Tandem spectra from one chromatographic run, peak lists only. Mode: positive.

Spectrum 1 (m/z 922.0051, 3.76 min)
strong (>30%): 922.0038 677.9786 431.9499
medium (5-30%): 340.9195 321.9297 731.3792 375.9757 678.9751 789.9849 769.1436 227.9206 304.9685 790.9916 95.0089 565.9577 248.9165 359.9435 769.9420 657.9753 807.0441 769.5002 566.9309 567.9561 563.9643 675.9599
weak (<5%): 566.9639 679.7055 731.4465

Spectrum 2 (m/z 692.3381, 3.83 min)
strong (>30%): 692.3396
medium (5-30%): 498.2235 90.9742 73.0273
weak (<5%): 613.3605

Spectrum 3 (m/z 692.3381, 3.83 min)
strong (>30%): 692.3374 271.1168
medium (5-30%): 70.0650 359.1922 677.0368 530.2766 272.1247 217.9741 473.0170 212.9802
weak (<5%): 675.3367 575.2775 143.1194 556.9964 516.4836 502.2103

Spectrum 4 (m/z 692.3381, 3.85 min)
strong (>30%): 692.3389
medium (5-30%): 89.0585 674.3295 360.1906 271.1128 498.2252
weak (<5%): 635.2411 613.3350 272.1209 616.2901 580.7398 574.2651 675.3285 441.8810

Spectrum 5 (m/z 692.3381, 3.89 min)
strong (>30%): 692.3369
medium (5-30%): 237.1086 553.3333
weak (<5%): 653.9672 412.9754 632.3531

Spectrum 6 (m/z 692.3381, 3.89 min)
strong (>30%): 271.1138 103.0382 658.3231
medium (5-30%): 306.1416 692.3445 97.0314 675.3457 376.1840
weak (<5%): 485.2161 646.3325

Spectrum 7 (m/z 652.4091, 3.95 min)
strong (>30%): 353.2124 635.3774 89.0586 219.1194 652.4094 636.3884
medium (5-30%): 591.3538 419.1817 133.0871
weak (<5%): 310.1859

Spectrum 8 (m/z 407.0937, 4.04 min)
strong (>30%): 407.0935
medium (5-30%): 121.0836 133.0868 308.0832 375.0776 327.1323 292.8848
weak (<5%): 361.1970

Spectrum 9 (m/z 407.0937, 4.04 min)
strong (>30%): 95.0851 288.1442 226.1349 407.0976
medium (5-30%): 346.2390 244.8317 252.1539 265.8740
weak (<5%): 142.9494

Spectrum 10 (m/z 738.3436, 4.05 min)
strong (>30%): 738.3425
medium (5-30%): 697.3505
weak (<5%): 564.3770 522.2172

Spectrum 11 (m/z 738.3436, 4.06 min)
strong (>30%): 738.3462
medium (5-30%): 474.9900 694.0408 693.6904

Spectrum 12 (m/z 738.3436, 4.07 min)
strong (>30%): 738.3448 365.2742
medium (5-30%): 271.0726 271.1189 477.2494 405.1994 426.2050 531.1350 245.0993 674.3256 545.2407 661.2062
weak (<5%): 720.3210

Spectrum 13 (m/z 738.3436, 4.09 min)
strong (>30%): 738.3466
medium (5-30%): 458.0285 562.2574 556.1147 477.2604 299.9999
weak (<5%): 463.2266

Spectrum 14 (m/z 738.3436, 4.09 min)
strong (>30%): 720.3220 374.2035 477.2424 75.0421 226.1148
medium (5-30%): 271.1121 73.0295 620.9889 693.3491 702.3309
weak (<5%): 679.3568 468.2829

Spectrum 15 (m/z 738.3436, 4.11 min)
strong (>30%): 738.3449 673.6668
medium (5-30%): 361.1326 694.3468
weak (<5%): 395.1753

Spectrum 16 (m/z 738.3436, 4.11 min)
strong (>30%): 89.0586 738.3469
medium (5-30%): 227.1236 548.2228 602.2770 720.3575 544.2188 272.2695 73.0294
weak (<5%): 710.3391

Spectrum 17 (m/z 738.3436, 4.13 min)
strong (>30%): 738.3397 131.0712 97.1006
medium (5-30%): 115.9576 184.0717 152.1130 380.1961 255.1338 194.0916 331.1724 98.9190 447.0875

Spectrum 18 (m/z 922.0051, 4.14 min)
strong (>30%): 922.0038
medium (5-30%): 881.1083
weak (<5%): 545.9642 881.1696 714.9821

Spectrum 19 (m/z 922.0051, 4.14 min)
strong (>30%): 922.0035
medium (5-30%): 810.3038 789.9829 895.2507 488.0851
weak (<5%): 164.9553

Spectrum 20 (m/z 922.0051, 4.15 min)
strong (>30%): 922.0057
medium (5-30%): 677.9716 563.9659 460.9813 321.9295 180.0629 617.3295 341.9364 789.9843 414.8817 545.9631
weak (<5%): 65.0184 890.4799 409.9475 685.9711

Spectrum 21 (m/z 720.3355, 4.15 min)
strong (>30%): 674.3242 675.3250 133.0833 285.2378 555.0628 170.0959 177.1028
medium (5-30%): 271.1185 594.3052 650.4511 212.1045 407.0621 517.1788 657.3155 676.8367

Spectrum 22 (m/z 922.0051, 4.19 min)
strong (>30%): 922.0092
medium (5-30%): 319.9287
weak (<5%): 166.1403 884.8254

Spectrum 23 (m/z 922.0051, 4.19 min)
strong (>30%): 922.0112 677.9702 789.9818 588.3018 341.9400 259.9320
medium (5-30%): 297.9391 433.9425 678.9635 330.9611 299.3128 473.2635 319.9306 620.2584 342.9170 790.9970 721.3151 449.2550 769.9842
weak (<5%): 565.9664 250.9080 299.9254

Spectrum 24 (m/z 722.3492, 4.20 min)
strong (>30%): 722.3496
weak (<5%): 488.2018 678.1093 644.4522 504.2371

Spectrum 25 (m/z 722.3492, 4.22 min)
strong (>30%): 722.3484
weak (<5%): 624.3904 687.9840 626.3920 271.8331 379.4475 178.1147 271.7262 241.1976

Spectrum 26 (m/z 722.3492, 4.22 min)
strong (>30%): 722.3490
medium (5-30%): 271.1164 704.3350 705.3390
weak (<5%): 704.5811 654.5386 704.3795 509.0934 658.3218 688.3505 363.0701 133.0899 184.0722 269.0736 630.0043 710.7095 686.3216

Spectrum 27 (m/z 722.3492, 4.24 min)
strong (>30%): 722.3506
medium (5-30%): 700.3757 682.8802 611.8818
weak (<5%): 103.0368 365.1917 657.0826 673.2252

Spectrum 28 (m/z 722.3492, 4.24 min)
strong (>30%): 722.3488
medium (5-30%): 663.8171 706.3359 546.2424 692.2938 271.1132 704.3337 705.3373 405.2323 620.0558 707.0814
weak (<5%): 319.0430 184.0692 676.3227 658.3337 386.1365 546.8749

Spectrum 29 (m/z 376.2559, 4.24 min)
strong (>30%): 376.2570
medium (5-30%): 331.1842
weak (<5%): 315.1726 360.2045 136.0753 257.1193

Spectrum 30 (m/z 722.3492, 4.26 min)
strong (>30%): 722.3500
medium (5-30%): 177.1099 697.7707
weak (<5%): 430.2007 582.3133 151.0074 133.0838

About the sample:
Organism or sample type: Tolypocladium inflatum
Instrument: 6545 Q-TOF LC/MS
Preparation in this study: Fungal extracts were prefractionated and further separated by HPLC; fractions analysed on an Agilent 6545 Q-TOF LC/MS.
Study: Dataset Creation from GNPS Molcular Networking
